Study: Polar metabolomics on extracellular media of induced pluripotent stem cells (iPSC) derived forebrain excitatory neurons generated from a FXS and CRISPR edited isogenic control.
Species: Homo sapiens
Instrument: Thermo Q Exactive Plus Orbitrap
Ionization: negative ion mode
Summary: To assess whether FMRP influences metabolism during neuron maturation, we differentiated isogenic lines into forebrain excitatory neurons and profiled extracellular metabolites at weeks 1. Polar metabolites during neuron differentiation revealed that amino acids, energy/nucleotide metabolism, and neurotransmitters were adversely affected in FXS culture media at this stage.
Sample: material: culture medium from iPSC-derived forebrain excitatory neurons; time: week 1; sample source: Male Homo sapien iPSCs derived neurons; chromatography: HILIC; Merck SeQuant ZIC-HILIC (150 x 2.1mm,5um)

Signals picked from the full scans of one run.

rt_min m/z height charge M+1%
6.91 114.060 2.5e5 - -
6.91 217.096 1.2e5 - -
6.91 185.046 9.7e4 - -
6.91 114.067 9.2e4 - -
6.91 182.046 8.3e4 - -
6.91 170.046 8.1e4 - -
6.91 215.093 7.3e4 - -
6.91 212.057 7.3e4 - -
6.91 149.035 6.2e4 - -
6.91 134.060 6.0e4 - -
6.91 522.183 5.9e4 1 26
6.91 211.097 5.6e4 - -
6.91 622.212 5.1e4 1 28
6.91 181.063 4.6e4 - -
6.91 253.121 4.2e4 - -
6.91 187.081 3.8e4 - -
6.91 242.068 3.6e4 - -
6.91 158.126 3.6e4 - -
6.91 259.131 3.1e4 - -
6.91 260.079 2.9e4 - -
6.93 154.098 1.5e5 - -
6.93 172.108 1.2e5 - -
6.93 165.018 7.5e4 - -
6.93 163.112 6.0e4 - -
6.93 257.079 4.5e4 - -
6.93 440.147 3.8e4 - -
6.93 188.023 3.1e4 - -
6.93 433.206 2.9e4 - -
6.96 455.188 2.0e5 1 18
6.96 441.137 5.3e4 1 17
6.96 236.024 3.6e4 - -
6.96 260.013 3.0e4 - -
6.96 427.187 3.6e4 1 16
6.98 123.044 8.1e4 - -
6.98 114.094 6.8e4 - -
6.98 156.066 4.5e4 - -
6.98 406.903 4.4e4 1 16
6.98 253.145 3.9e4 - -
6.98 220.101 3.7e4 - -
6.98 558.216 5.5e4 1 24
7.00 117.019 1.3e5 - -
7.00 114.019 1.1e5 - -
7.00 134.071 9.5e4 - -
7.00 104.024 5.8e4 - -
7.00 215.056 4.8e4 - -
7.00 180.041 4.7e4 - -
7.00 170.046 4.3e4 - -
7.00 390.065 3.9e4 - -
7.00 189.041 3.1e4 - -
7.03 114.051 1.3e5 - -
7.03 149.054 5.6e4 - -
7.03 116.075 5.5e4 - -
7.03 144.019 5.3e4 - -
7.03 215.068 4.6e4 - -
7.03 207.088 3.4e4 - -
7.03 174.041 3.2e4 - -
7.03 122.054 3.0e4 - -
7.03 215.105 3.0e4 - -
7.05 238.081 1.7e5 - -
7.05 74.992 7.3e4 - -
7.05 308.013 5.9e4 1 7
7.08 90.970 1.8e5 - -
7.08 103.039 4.0e4 - -
7.08 260.063 3.7e4 - -
7.08 79.029 3.6e4 - -
7.08 80.010 3.5e4 - -
7.08 158.060 3.4e4 - -
7.08 150.055 3.0e4 - -
7.08 117.068 3.0e4 - -
7.08 135.038 3.0e4 - -
7.08 147.044 2.9e4 - -
7.08 278.074 3.1e4 - -
7.10 94.037 4.4e4 - -
7.10 94.971 3.3e4 - -
7.12 251.101 4.7e4 - -
7.13 240.871 3.8e4 - -
7.15 135.044 1.4e5 - -
7.15 342.120 1.0e5 1 14
7.15 114.018 1.0e5 - -
7.15 143.070 4.5e4 - -
7.15 115.002 4.3e4 - -
7.15 116.067 3.8e4 - -
7.15 468.129 7.4e4 - -
7.17 100.984 7.5e4 - -
7.17 77.968 4.3e4 - -
7.17 196.935 3.2e4 - -
7.17 222.098 3.1e4 - -
7.20 172.097 1.4e5 - -
7.20 162.959 1.3e5 - -
7.20 194.905 5.9e4 - -
7.20 122.966 5.0e4 - -
7.20 246.981 4.2e4 - -
7.20 291.016 4.1e4 - -
7.20 71.012 3.5e4 - -
7.20 78.966 3.3e4 - -
7.22 206.046 6.4e4 - -
7.22 220.007 5.8e4 - -
7.22 211.097 4.4e4 - -
7.22 168.049 3.9e4 - -
7.22 123.901 3.6e4 - -
7.24 156.942 8.2e4 - -
7.24 228.932 7.1e4 - -
7.24 173.957 6.2e4 - -
7.24 180.957 6.1e4 - -
7.24 222.915 4.3e4 - -
7.24 262.908 4.0e4 - -
7.24 312.011 3.7e4 - -
7.24 114.052 3.4e4 - -
7.27 164.038 1.2e5 - -
7.27 74.992 9.6e4 - -
7.27 90.932 4.1e4 - -
7.29 117.019 2.1e5 - -
7.29 166.061 1.9e5 - -
7.29 134.071 1.8e5 - -
7.29 94.003 1.7e5 - -
7.29 147.030 1.5e5 - -
7.29 155.035 1.3e5 - -
7.29 76.003 1.2e5 - -
7.29 176.057 1.1e5 - -
7.29 223.073 8.7e4 - -
7.29 229.084 8.5e4 - -
7.29 218.068 8.4e4 - -
7.29 170.046 8.3e4 - -
7.29 117.045 8.0e4 - -
7.29 115.029 7.8e4 - -
7.29 172.051 7.6e4 - -
7.29 201.089 7.3e4 - -
7.29 269.116 7.0e4 - -
7.29 177.041 7.0e4 - -
7.29 108.032 6.9e4 - -
7.29 94.040 6.8e4 - -
7.29 212.057 6.8e4 - -
7.29 180.077 6.6e4 - -
7.29 227.105 6.5e4 - -
7.29 144.019 6.5e4 - -
7.29 232.084 6.3e4 - -
7.29 149.054 6.1e4 - -
7.29 162.030 6.0e4 - -
7.29 244.084 5.9e4 - -
7.29 158.054 5.7e4 - -
7.29 192.077 5.6e4 - -
7.29 181.051 5.6e4 - -
7.29 97.003 5.5e4 - -
7.29 160.070 5.3e4 - -
7.29 141.066 5.1e4 - -
7.29 147.055 5.0e4 - -
7.29 220.084 4.9e4 - -
7.29 190.062 4.9e4 - -
7.29 207.088 4.9e4 - -
7.29 100.003 4.6e4 - -
7.29 227.068 4.6e4 - -
7.29 189.089 4.5e4 - -
7.29 155.045 4.5e4 - -
7.29 131.060 4.5e4 - -
7.29 219.088 4.5e4 - -
7.29 95.060 4.3e4 - -
7.29 187.081 4.3e4 - -
7.29 123.066 4.3e4 - -
7.29 182.056 4.3e4 - -
7.29 187.098 4.2e4 - -
7.29 238.085 4.2e4 - -
7.29 231.100 4.1e4 - -
7.29 197.057 3.9e4 - -
7.29 126.030 3.9e4 - -
7.29 162.055 3.8e4 - -
7.29 119.035 3.8e4 - -
7.29 214.109 3.8e4 - -
7.29 106.036 3.8e4 - -
7.29 253.121 3.7e4 - -
7.29 273.111 3.6e4 - -
7.29 121.059 3.5e4 - -
7.29 257.079 3.5e4 - -
7.29 260.115 3.5e4 - -
7.29 254.116 3.5e4 - -
7.29 106.043 3.4e4 - -
7.29 235.074 3.4e4 - -
7.29 270.111 3.4e4 - -
7.29 137.071 3.2e4 - -
7.29 242.068 3.1e4 - -
7.29 265.121 3.0e4 - -
7.29 283.096 3.0e4 - -
7.29 244.120 3.0e4 - -
7.29 234.099 2.9e4 - -
7.29 245.079 2.8e4 - -
7.32 258.982 3.4e4 - -
7.32 151.070 3.2e4 - -
7.32 257.819 4.0e4 - -
7.34 119.946 5.9e4 - -
7.34 224.013 5.1e4 - -
7.34 255.822 4.9e4 - -
7.34 180.925 4.0e4 - -
7.34 130.082 3.7e4 - -
7.34 167.020 3.2e4 - -
7.34 150.055 3.1e4 - -
7.37 115.002 2.9e4 - -
7.37 142.916 2.9e4 - -
7.39 260.980 3.5e4 - -
7.41 207.789 6.6e4 - -
7.41 171.831 5.0e4 - -
7.41 74.961 4.2e4 - -
